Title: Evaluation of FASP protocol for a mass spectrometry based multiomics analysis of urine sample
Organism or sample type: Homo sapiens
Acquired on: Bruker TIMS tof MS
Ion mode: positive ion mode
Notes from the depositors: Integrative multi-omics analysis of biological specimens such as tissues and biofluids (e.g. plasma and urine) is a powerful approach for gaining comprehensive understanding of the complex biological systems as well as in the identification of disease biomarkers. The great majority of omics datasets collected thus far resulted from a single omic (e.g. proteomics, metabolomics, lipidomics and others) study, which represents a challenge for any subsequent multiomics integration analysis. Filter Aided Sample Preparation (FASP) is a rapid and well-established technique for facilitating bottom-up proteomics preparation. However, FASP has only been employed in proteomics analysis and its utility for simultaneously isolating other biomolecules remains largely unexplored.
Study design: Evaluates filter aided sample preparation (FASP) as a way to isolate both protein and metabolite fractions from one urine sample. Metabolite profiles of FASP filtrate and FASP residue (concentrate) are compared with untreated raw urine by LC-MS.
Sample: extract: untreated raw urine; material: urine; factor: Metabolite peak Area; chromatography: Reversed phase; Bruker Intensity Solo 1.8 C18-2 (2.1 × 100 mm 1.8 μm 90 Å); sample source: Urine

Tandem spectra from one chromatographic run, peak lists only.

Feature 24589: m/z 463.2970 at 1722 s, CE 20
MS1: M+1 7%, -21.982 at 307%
{"Mz": [60.950, 99.956, 141.860, 159.061, 210.904, 241.157, 267.710, 271.999, 283.868, 295.223, 320.765, 330.991, 367.319, 373.806, 392.703, 413.407, 463.290],
 "intensity": [27, 27, 27, 100, 27, 27, 27, 27, 27, 27, 27, 27, 27, 27, 27, 27, 45]}

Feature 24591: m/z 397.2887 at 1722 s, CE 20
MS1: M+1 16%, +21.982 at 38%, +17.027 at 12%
{"Mz": [43.061, 45.038, 64.929, 68.098, 71.085, 114.900, 121.064, 139.849, 163.110, 165.090, 166.166, 183.099, 213.926, 223.817, 226.162, 227.124, 233.948, 254.964, 271.150, 272.152, 279.210, 339.239],
 "intensity": [71, 53, 15, 15, 85, 15, 100, 15, 55, 50, 15, 47, 65, 15, 15, 52, 15, 15, 56, 42, 27, 40]}

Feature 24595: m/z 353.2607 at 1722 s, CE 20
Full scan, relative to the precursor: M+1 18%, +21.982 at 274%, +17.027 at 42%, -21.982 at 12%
{"Mz": [69.006, 69.098, 106.997, 107.864, 121.062, 134.055, 175.069, 183.815, 184.151, 212.230, 220.908, 232.892, 237.796, 263.033, 289.018, 291.892, 294.899, 302.981],
 "intensity": [22, 22, 22, 22, 100, 22, 22, 22, 22, 22, 22, 22, 22, 22, 22, 62, 85, 22]}

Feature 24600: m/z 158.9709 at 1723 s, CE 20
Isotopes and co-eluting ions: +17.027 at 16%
{"Mz": [40.976, 55.933, 56.941, 70.956, 87.993, 142.175, 155.047],
 "intensity": [15, 75, 80, 55, 100, 15, 15]}

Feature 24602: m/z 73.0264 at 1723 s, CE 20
{"Mz": [51.324, 62.250],
 "intensity": [100, 100]}

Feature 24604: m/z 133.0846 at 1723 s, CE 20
{"Mz": [45.636, 92.681, 100.196, 110.204, 116.455, 120.027],
 "intensity": [100, 100, 100, 100, 100, 100]}

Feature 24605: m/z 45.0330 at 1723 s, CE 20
{"Mz": [40.190, 41.395, 43.319],
 "intensity": [100, 100, 100]}

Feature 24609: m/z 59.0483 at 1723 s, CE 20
{"Mz": [50.059, 54.636, 56.803],
 "intensity": [100, 100, 100]}

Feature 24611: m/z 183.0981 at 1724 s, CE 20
{"Mz": [48.959, 60.918, 82.395, 86.268, 86.292, 110.680, 117.224, 130.534, 150.359, 153.544, 175.400],
 "intensity": [100, 100, 100, 100, 100, 100, 100, 100, 100, 100, 100]}

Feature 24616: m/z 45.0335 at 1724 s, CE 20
{"Mz": [45.167],
 "intensity": [100]}

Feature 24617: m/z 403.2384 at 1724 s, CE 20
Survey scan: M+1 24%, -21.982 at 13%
{"Mz": [55.943, 59.031, 79.979, 96.052, 99.907, 120.986, 127.929, 141.148, 213.804, 229.889, 231.880, 257.919, 269.021, 286.842, 340.308, 403.241],
 "intensity": [36, 36, 36, 36, 36, 36, 36, 36, 36, 36, 36, 36, 36, 36, 36, 100]}

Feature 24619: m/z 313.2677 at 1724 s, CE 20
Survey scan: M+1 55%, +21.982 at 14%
{"Mz": [40.975, 48.969, 81.068, 93.947, 120.078, 120.116, 256.145],
 "intensity": [14, 14, 100, 14, 14, 14, 14]}

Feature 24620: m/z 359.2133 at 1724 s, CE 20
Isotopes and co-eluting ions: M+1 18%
{"Mz": [53.038, 61.038, 89.921, 123.845, 135.066, 148.030, 157.941, 251.002, 262.890, 278.864, 359.213],
 "intensity": [100, 85, 20, 20, 20, 20, 20, 20, 20, 20, 100]}

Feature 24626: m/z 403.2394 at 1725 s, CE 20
{"Mz": [88.907, 112.930, 176.202, 220.978, 223.002, 233.737, 257.192, 279.347, 306.130, 321.137, 361.833, 363.785],
 "intensity": [100, 100, 100, 100, 100, 100, 100, 100, 100, 100, 100, 100]}

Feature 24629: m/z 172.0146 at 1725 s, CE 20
{"Mz": [47.417, 58.578, 74.357, 80.309, 84.090, 90.958, 119.203, 165.618],
 "intensity": [100, 100, 100, 100, 100, 100, 100, 100]}

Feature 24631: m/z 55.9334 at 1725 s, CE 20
{"Mz": [43.148, 50.804, 55.934],
 "intensity": [6, 5, 100]}

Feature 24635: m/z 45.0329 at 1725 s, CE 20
{"Mz": [41.156],
 "intensity": [100]}

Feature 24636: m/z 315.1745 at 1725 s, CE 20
{"Mz": [45.033, 76.050, 114.940, 117.107, 160.110, 161.162, 194.923, 227.289, 256.252, 284.753],
 "intensity": [100, 28, 28, 28, 28, 28, 62, 28, 75, 28]}

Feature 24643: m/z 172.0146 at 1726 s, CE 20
{"Mz": [50.737, 68.098, 78.258, 95.796, 115.548, 119.143, 139.355, 143.546, 170.163],
 "intensity": [100, 100, 100, 100, 100, 100, 100, 100, 100]}

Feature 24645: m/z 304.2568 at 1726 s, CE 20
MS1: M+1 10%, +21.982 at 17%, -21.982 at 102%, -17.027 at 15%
{"Mz": [119.083, 161.024, 175.217, 182.793, 202.063, 250.049],
 "intensity": [100, 18, 18, 18, 18, 18]}

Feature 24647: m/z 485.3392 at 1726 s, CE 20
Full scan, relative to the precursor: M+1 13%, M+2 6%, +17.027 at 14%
{"Mz": [57.070, 61.038, 94.099, 107.046, 146.160, 177.109, 209.111, 245.140, 255.155, 281.258, 291.221, 297.908, 337.886, 359.203, 420.081, 436.296, 452.855, 485.343],
 "intensity": [84, 87, 14, 71, 14, 43, 65, 14, 63, 16, 100, 14, 14, 75, 14, 14, 14, 44]}

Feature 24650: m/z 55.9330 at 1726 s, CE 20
{"Mz": [44.923, 49.281, 50.257, 50.932],
 "intensity": [100, 100, 100, 100]}

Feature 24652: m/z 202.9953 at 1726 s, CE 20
{"Mz": [41.033, 48.008, 56.963, 129.974, 130.076, 149.032, 151.050],
 "intensity": [19, 19, 100, 19, 60, 19, 19]}

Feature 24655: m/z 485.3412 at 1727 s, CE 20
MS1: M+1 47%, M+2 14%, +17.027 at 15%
{"Mz": [40.048, 45.033, 83.905, 100.943, 117.012, 177.107, 234.945, 247.782, 250.143, 265.096, 321.712, 354.161, 359.203, 399.271, 411.942],
 "intensity": [12, 53, 12, 12, 12, 51, 49, 12, 12, 12, 12, 12, 100, 12, 12]}

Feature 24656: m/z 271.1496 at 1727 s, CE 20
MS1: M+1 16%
{"Mz": [52.063, 68.056, 160.907, 162.016, 174.803, 212.171, 226.948, 230.929, 246.024, 254.248, 261.104],
 "intensity": [16, 16, 55, 95, 16, 16, 16, 100, 16, 36, 16]}

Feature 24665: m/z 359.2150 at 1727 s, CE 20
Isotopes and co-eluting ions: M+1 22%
{"Mz": [99.948, 102.125, 107.864, 144.100, 176.925, 209.935, 227.872, 256.064, 269.947, 272.850, 283.926, 291.175, 294.856, 316.859, 338.678],
 "intensity": [16, 16, 16, 16, 96, 100, 62, 16, 48, 16, 16, 16, 16, 16, 16]}

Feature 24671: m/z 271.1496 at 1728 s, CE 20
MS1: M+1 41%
{"Mz": [45.031, 61.893, 72.934, 85.110, 89.060, 116.129, 130.975, 160.905, 189.103, 202.969, 207.146, 213.999, 254.241, 257.192],
 "intensity": [54, 19, 90, 19, 100, 19, 92, 31, 19, 19, 19, 44, 73, 19]}

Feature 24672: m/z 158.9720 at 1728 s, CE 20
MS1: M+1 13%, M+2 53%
{"Mz": [53.930, 55.934, 56.942, 70.955, 108.956, 138.008],
 "intensity": [10, 27, 100, 41, 47, 10]}

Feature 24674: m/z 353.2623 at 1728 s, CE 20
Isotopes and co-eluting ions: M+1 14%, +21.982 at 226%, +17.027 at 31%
{"Mz": [44.919, 54.941, 54.962, 61.043, 118.102, 126.079, 159.919, 166.014, 171.902, 201.882, 215.947, 246.813, 273.848, 273.938, 273.958, 329.756],
 "intensity": [100, 20, 20, 72, 20, 83, 20, 67, 20, 20, 20, 20, 20, 96, 22, 20]}

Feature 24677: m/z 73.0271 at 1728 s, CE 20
{"Mz": [42.360, 56.163, 57.229, 69.642],
 "intensity": [100, 100, 100, 100]}

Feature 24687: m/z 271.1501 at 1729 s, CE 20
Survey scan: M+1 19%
{"Mz": [55.068, 81.018, 104.959, 121.064, 127.166, 168.217, 178.916, 180.983, 210.945],
 "intensity": [54, 85, 100, 41, 15, 15, 59, 73, 66]}

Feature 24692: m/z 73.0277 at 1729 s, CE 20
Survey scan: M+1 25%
{"Mz": [71.460],
 "intensity": [100]}

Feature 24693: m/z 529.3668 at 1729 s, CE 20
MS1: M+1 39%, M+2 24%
{"Mz": [53.930, 122.850, 138.818, 159.018, 177.111, 180.801, 189.185, 193.901, 227.972, 259.218, 267.224, 273.221, 275.225, 279.894, 344.292, 425.173, 442.327, 497.657, 517.160, 529.362],
 "intensity": [21, 21, 21, 21, 100, 24, 21, 21, 21, 21, 21, 64, 21, 93, 21, 21, 26, 21, 21, 74]}

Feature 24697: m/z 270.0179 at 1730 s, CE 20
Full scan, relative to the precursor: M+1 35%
{"Mz": [43.018, 48.947, 53.037, 55.923, 56.963, 57.072, 107.988, 163.941, 194.251, 210.051, 216.959, 254.247],
 "intensity": [62, 14, 100, 49, 14, 57, 14, 14, 14, 42, 14, 45]}

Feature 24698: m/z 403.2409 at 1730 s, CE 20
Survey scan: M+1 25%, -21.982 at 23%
{"Mz": [40.904, 79.056, 80.946, 96.003, 107.975, 121.064, 128.107, 189.116, 261.261, 283.701, 295.893, 296.699, 303.791, 341.109, 400.267, 403.236],
 "intensity": [10, 10, 32, 10, 10, 10, 10, 10, 10, 11, 10, 10, 10, 10, 10, 100]}

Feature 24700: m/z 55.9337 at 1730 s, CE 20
{"Mz": [55.738, 55.934],
 "intensity": [18, 100]}

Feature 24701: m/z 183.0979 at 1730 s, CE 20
{"Mz": [44.026, 54.532, 65.715, 70.263, 93.143, 98.599, 127.488, 135.640, 149.201, 158.096, 172.663],
 "intensity": [100, 100, 100, 100, 100, 100, 100, 100, 100, 100, 100]}

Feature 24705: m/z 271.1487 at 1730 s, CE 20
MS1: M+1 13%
{"Mz": [52.024, 87.902, 100.943, 107.086, 109.056, 122.065, 134.952, 150.969, 186.784, 191.823, 192.971, 237.156, 247.288, 254.239],
 "intensity": [21, 21, 21, 100, 21, 91, 21, 21, 21, 21, 74, 21, 21, 91]}

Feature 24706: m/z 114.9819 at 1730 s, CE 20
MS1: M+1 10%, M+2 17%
{"Mz": [53.534, 55.933, 81.073, 84.377, 92.161, 93.020, 96.737],
 "intensity": [9, 100, 9, 9, 9, 9, 9]}

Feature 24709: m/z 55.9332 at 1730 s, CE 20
{"Mz": [41.981, 43.984, 55.934],
 "intensity": [19, 19, 100]}

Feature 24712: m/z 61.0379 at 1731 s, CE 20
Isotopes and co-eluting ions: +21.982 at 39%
{"Mz": [43.408, 44.979, 48.322, 55.314, 56.887],
 "intensity": [25, 100, 25, 25, 25]}

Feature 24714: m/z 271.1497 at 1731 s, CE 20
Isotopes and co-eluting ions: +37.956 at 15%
{"Mz": [46.995, 50.015, 70.991, 95.064, 99.951, 120.054, 134.121, 170.093, 190.206, 212.244, 233.847, 254.243],
 "intensity": [78, 100, 18, 18, 18, 18, 18, 18, 18, 18, 18, 18]}

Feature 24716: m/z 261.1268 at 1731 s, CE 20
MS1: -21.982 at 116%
{"Mz": [78.992, 144.958, 183.059, 221.109, 224.001, 261.125],
 "intensity": [13, 100, 57, 13, 65, 51]}

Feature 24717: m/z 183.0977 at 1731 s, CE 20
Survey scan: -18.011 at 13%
{"Mz": [40.083, 46.086, 46.255, 52.144, 54.288, 67.124, 72.101, 102.049, 102.767, 106.685, 116.523, 119.380, 124.135, 124.346, 127.506, 136.244, 153.548],
 "intensity": [24, 24, 24, 24, 24, 24, 24, 100, 24, 24, 24, 24, 24, 24, 24, 24, 24]}

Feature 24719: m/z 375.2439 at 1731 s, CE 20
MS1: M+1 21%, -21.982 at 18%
{"Mz": [137.005, 157.172, 196.783, 200.974, 218.014, 255.119, 284.896, 315.964, 338.805, 348.012, 365.220, 375.245],
 "intensity": [2, 2, 2, 2, 2, 13, 12, 2, 2, 2, 2, 100]}

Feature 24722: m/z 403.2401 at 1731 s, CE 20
{"Mz": [52.946, 67.992, 86.872, 188.127, 200.082, 217.854, 229.736, 279.836, 298.897, 324.883, 327.034, 370.701, 398.411, 403.240],
 "intensity": [33, 33, 33, 33, 33, 33, 33, 33, 100, 33, 33, 33, 33, 96]}

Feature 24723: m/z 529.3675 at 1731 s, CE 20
{"Mz": [91.062, 119.020, 129.917, 165.094, 177.111, 189.215, 209.114, 211.901, 221.147, 247.307, 255.763, 255.969, 277.103, 280.836, 284.833, 315.176, 316.154, 322.761, 334.908, 335.737, 455.304, 485.353],
 "intensity": [61, 12, 12, 59, 100, 12, 74, 12, 12, 12, 12, 12, 12, 12, 12, 46, 12, 12, 12, 12, 68, 32]}

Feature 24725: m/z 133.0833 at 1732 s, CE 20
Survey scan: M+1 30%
{"Mz": [45.037, 58.954, 64.957, 128.855],
 "intensity": [100, 20, 20, 20]}

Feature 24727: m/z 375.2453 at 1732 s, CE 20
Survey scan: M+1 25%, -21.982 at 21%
{"Mz": [45.033, 180.191, 189.887, 193.944, 227.246, 273.247, 277.103, 313.271, 326.153, 375.244],
 "intensity": [23, 5, 7, 5, 5, 5, 5, 5, 5, 100]}

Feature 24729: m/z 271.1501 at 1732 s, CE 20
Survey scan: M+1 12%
{"Mz": [45.032, 105.970, 133.035, 148.919, 157.121, 177.034, 185.810, 202.968, 243.815, 258.712],
 "intensity": [100, 40, 11, 39, 11, 11, 11, 54, 11, 11]}

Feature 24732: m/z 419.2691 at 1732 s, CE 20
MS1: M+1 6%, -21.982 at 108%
{"Mz": [61.038, 99.935, 100.871, 126.969, 174.056, 181.173, 227.166, 231.859, 234.896, 271.755, 305.333, 311.940, 345.893, 352.152, 358.219, 358.915, 359.386, 386.449, 386.795],
 "intensity": [90, 19, 19, 19, 19, 19, 19, 19, 19, 19, 19, 100, 81, 19, 19, 94, 19, 19, 19]}

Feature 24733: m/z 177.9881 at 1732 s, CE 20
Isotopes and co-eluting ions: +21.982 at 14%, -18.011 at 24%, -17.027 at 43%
{"Mz": [60.986, 69.004, 69.045, 174.164],
 "intensity": [100, 26, 26, 26]}

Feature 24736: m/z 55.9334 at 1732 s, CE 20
{"Mz": [47.092, 47.599, 49.951, 55.933],
 "intensity": [7, 7, 7, 100]}

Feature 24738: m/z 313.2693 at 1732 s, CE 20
{"Mz": [61.041, 75.050, 105.934, 166.931, 181.207, 228.920, 251.967, 252.971, 261.744, 266.059, 309.071],
 "intensity": [100, 18, 47, 92, 18, 18, 35, 49, 18, 18, 18]}

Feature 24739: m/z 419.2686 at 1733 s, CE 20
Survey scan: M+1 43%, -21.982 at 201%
{"Mz": [41.038, 41.972, 72.046, 103.895, 129.001, 211.807, 241.880, 246.811, 305.998, 309.696, 353.836, 373.441, 376.040, 389.039, 411.900, 419.272],
 "intensity": [46, 13, 13, 13, 13, 13, 13, 13, 13, 13, 13, 13, 13, 13, 13, 100]}

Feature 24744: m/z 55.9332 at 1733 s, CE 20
{"Mz": [40.016, 42.504, 55.934],
 "intensity": [6, 6, 100]}

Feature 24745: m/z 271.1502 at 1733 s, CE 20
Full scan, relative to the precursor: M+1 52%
{"Mz": [55.932, 56.941, 70.052, 89.060, 89.950, 95.069, 128.071, 164.975, 166.951, 207.164, 237.752],
 "intensity": [57, 79, 16, 100, 16, 16, 16, 43, 16, 16, 16]}

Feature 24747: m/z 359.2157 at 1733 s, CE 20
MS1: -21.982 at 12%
{"Mz": [81.028, 83.020, 84.100, 93.944, 111.917, 131.960, 219.099, 243.965, 245.777, 248.892, 257.757, 263.196, 288.126, 293.847, 294.718, 298.947, 349.753, 354.800],
 "intensity": [15, 100, 15, 15, 15, 44, 15, 73, 15, 15, 15, 15, 64, 15, 15, 42, 15, 15]}

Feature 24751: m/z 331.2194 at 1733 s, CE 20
{"Mz": [54.001, 59.031, 72.939, 95.082, 130.933, 151.926, 166.933, 172.932, 183.908, 200.762, 209.935, 227.000, 229.146, 241.956, 264.171, 276.253, 313.030, 314.084, 331.220],
 "intensity": [7, 7, 33, 35, 7, 33, 22, 23, 30, 7, 61, 7, 7, 31, 7, 7, 19, 34, 100]}

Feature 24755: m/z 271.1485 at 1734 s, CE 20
{"Mz": [59.048, 64.091, 93.895, 114.133, 119.968, 122.906, 140.958, 148.921, 149.903, 158.058, 204.189, 249.051],
 "intensity": [74, 21, 19, 19, 19, 19, 100, 87, 74, 19, 19, 19]}

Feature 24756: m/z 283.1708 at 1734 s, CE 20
{"Mz": [41.038, 41.870, 45.032, 49.759, 53.570, 57.073, 70.105, 71.054, 71.084, 73.641, 93.059, 109.103, 110.297, 128.531, 163.702, 168.217, 173.033, 185.536, 213.882, 215.720, 224.240, 260.254],
 "intensity": [20, 5, 100, 2, 2, 14, 2, 14, 8, 2, 2, 9, 2, 2, 2, 2, 2, 2, 2, 2, 2, 10]}

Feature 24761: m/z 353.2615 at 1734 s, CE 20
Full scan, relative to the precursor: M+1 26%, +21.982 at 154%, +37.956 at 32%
{"Mz": [40.904, 43.053, 52.931, 53.038, 69.098, 74.960, 84.925, 161.947, 166.923, 176.787, 180.906, 202.783, 212.977, 219.835, 225.260, 269.057, 279.705, 296.061, 320.186],
 "intensity": [17, 37, 19, 100, 17, 81, 17, 17, 59, 17, 46, 17, 17, 17, 17, 17, 17, 17, 17]}

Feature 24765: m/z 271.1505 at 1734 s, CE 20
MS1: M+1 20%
{"Mz": [45.033, 63.051, 67.013, 68.899, 103.998, 109.138, 145.997, 150.912, 171.033, 182.110, 208.960, 210.937, 255.119],
 "intensity": [100, 18, 18, 18, 18, 18, 18, 63, 18, 18, 18, 84, 18]}
